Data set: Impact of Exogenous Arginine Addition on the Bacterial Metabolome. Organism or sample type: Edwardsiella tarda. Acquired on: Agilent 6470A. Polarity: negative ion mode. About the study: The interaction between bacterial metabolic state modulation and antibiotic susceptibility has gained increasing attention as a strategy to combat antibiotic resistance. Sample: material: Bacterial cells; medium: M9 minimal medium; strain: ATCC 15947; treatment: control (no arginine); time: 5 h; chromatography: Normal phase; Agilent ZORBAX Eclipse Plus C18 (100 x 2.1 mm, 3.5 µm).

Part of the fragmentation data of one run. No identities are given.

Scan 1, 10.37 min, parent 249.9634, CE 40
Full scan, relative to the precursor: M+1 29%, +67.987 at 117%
strong (>30%): 79.9559 112.9842 113.9878
medium (5-30%): 54.9808 62.9201 109.9763 191.9886 200.1544 221.1737 224.8604 224.8829

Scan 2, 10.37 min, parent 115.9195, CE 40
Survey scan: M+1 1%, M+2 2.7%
strong (>30%): 115.9196
medium (5-30%): 99.9245
weak (<5%): 100.9247

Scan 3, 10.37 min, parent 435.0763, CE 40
strong (>30%): 267.2330
medium (5-30%): 78.9578 110.9839 167.0104
weak (<5%): 185.0209 218.2777 267.1644 268.2350

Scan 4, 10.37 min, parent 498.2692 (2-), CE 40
strong (>30%): 152.9949 218.5384 253.2169 498.2745
medium (5-30%): 78.9578 96.8245 97.5968 130.2118 147.7188 149.0251 214.7923 218.5644 226.9657 403.7941 574.5655 743.3292 746.4296 757.9117 849.2458

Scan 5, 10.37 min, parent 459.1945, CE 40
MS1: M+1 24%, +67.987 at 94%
strong (>30%): 112.9844 218.2239 255.2327 323.2198
medium (5-30%): 180.9733 391.2069
weak (<5%): 73.9767 282.8630

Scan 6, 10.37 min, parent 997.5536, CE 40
strong (>30%): 78.9578 152.9947 218.7444 253.2169 546.2844 997.5530
medium (5-30%): 96.9683 112.9847 218.7714 267.2340 407.2235 920.7516 982.1064
weak (<5%): 91.8659 110.9839 238.8824 290.2708 730.0017 869.0941

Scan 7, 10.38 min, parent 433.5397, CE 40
strong (>30%): 267.2328
medium (5-30%): 78.9581 110.9838 167.0105 218.7688 224.8473 265.2159
weak (<5%): 260.0652

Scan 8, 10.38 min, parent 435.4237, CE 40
strong (>30%): 267.2330
medium (5-30%): 78.9578 110.9840 167.0106 268.2360
weak (<5%): 185.0210

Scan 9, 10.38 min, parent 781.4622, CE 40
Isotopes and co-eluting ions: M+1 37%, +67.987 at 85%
strong (>30%): 267.2328 435.2510
medium (5-30%): 78.9578 110.9839 167.0103 255.2336 323.2194 503.2379 713.4736
weak (<5%): 185.0210 268.2325 278.7682 693.9868 770.5762

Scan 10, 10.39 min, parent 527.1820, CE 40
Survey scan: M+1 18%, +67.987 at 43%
strong (>30%): 112.9843 255.2326 323.2202
medium (5-30%): 152.9943 180.9723 219.1456 295.2646 391.2105
weak (<5%): 78.9575 248.9613 267.2342

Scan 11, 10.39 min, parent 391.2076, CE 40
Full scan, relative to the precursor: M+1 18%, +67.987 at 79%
strong (>30%): 112.9844 255.2326 323.2200
medium (5-30%): 218.7441 218.7659 219.1187 219.1559
weak (<5%): 118.0364 219.0902 255.2101 256.2371 266.9865 324.2227

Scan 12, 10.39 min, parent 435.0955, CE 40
strong (>30%): 267.2331
medium (5-30%): 78.9578 110.9840 167.0104
weak (<5%): 185.0212 221.2213 267.3047 268.2363

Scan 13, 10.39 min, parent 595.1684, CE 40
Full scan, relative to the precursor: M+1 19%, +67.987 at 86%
strong (>30%): 99.9246 112.9843 255.2333 323.2194
medium (5-30%): 84.9799 100.9248 180.9720 244.9655 248.9588 250.7467 290.9217 391.2082
weak (<5%): 91.0699

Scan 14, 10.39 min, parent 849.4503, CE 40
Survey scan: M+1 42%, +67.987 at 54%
strong (>30%): 267.2328 435.2511
medium (5-30%): 78.9576 110.9841 112.9838 167.0104 218.7459 255.2325 323.2204 503.2373 713.4769
weak (<5%): 63.0957 185.0214 212.8262 218.7667 268.2344 305.1771 335.2217 344.7752 457.2366 477.0915 776.5814

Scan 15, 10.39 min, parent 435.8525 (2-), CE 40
strong (>30%): 267.2330
medium (5-30%): 78.9578 110.9840 167.0105 268.2361
weak (<5%): 66.8069 185.0211 218.5231 267.1641

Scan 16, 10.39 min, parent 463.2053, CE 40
strong (>30%): 267.2328
medium (5-30%): 78.9577 110.9839 227.2011 295.2638
weak (<5%): 140.0108 167.0102 196.0368 213.0161 268.2362 395.2201

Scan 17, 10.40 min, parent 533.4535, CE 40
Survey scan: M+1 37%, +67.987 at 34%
strong (>30%): 255.2328 533.4549
weak (<5%): 78.9579 218.1308 218.1578 256.2370 267.2331 268.2368 465.2815

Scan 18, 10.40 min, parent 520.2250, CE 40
strong (>30%): 61.9872 112.9844 218.1340 248.9602 267.2326
medium (5-30%): 78.9575 152.9946 167.0096 180.9722 218.1040 218.1683 218.7569 218.7836 255.2322 268.2365 281.2463 316.9464 319.3059 356.7293 435.2523 452.2839 520.2277

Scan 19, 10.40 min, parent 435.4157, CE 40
strong (>30%): 267.2330
medium (5-30%): 78.9578 110.9840 167.0104
weak (<5%): 185.0211 268.2365

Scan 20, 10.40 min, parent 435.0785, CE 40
strong (>30%): 267.2330
medium (5-30%): 78.9578 110.9840 167.0105
weak (<5%): 185.0211 267.3027 268.2356

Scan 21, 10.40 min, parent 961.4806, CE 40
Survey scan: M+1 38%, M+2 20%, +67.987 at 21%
strong (>30%): 267.2327 435.2511
medium (5-30%): 78.9579 110.9840 167.0108 218.8395 503.2391 893.4942
weak (<5%): 99.9774 185.0215 218.8196 218.8619 268.2365 395.9370 436.2525 830.4895 894.4872

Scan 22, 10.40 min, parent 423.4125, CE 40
strong (>30%): 255.2330
medium (5-30%): 78.9578 110.9839 167.0105
weak (<5%): 185.0212 219.2235 255.1673 256.2360

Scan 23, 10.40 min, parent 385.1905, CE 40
strong (>30%): 112.9843 385.1909
medium (5-30%): 180.9720 217.9402 248.9599 355.1796
weak (<5%): 90.9699 99.9241 117.9274 118.9647 146.9595 160.9753 172.9760 255.2322 256.2356 301.0060 353.1644 357.1959 359.1850

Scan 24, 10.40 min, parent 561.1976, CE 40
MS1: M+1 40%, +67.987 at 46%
strong (>30%): 267.2327 493.2103
medium (5-30%): 78.9578 102.9554 104.0660 110.9839 149.9798 152.9940 167.0099 167.0264 217.9229 296.2677 425.2514 435.2521 469.1217 493.3040

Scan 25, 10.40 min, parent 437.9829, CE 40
strong (>30%): 267.2327 268.2362 269.2391
medium (5-30%): 78.9577 110.9839 167.0103 169.0146 270.2423
weak (<5%): 80.9622 112.9882 168.0138 185.0213 187.0253

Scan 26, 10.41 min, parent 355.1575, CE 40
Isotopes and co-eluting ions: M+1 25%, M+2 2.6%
strong (>30%): 99.9246 116.9273 355.1580
medium (5-30%): 100.9323 115.9195
weak (<5%): 84.9374 100.9251 116.9072 116.9515 117.9273 218.7542 225.2209 311.1681 325.1498 343.1571

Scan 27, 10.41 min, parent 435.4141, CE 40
strong (>30%): 267.2330
medium (5-30%): 78.9578 110.9839 167.0105
weak (<5%): 185.0213 267.3040 268.2365

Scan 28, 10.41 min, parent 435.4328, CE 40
strong (>30%): 267.2330
medium (5-30%): 78.9578 110.9840 167.0104 268.2359
weak (<5%): 185.0210 218.7602 267.3013

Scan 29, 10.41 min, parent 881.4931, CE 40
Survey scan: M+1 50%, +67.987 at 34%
strong (>30%): 255.2326 267.2327 423.2517 435.2511
medium (5-30%): 78.9579 110.9842 167.0101 218.8185 218.8403 218.8633 256.2360 436.2582 881.4920
weak (<5%): 185.0216 195.0195 267.2655 424.2545

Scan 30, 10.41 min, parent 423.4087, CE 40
strong (>30%): 255.2329
medium (5-30%): 78.9578 110.9839 167.0104
weak (<5%): 185.0213 255.1686 256.2360
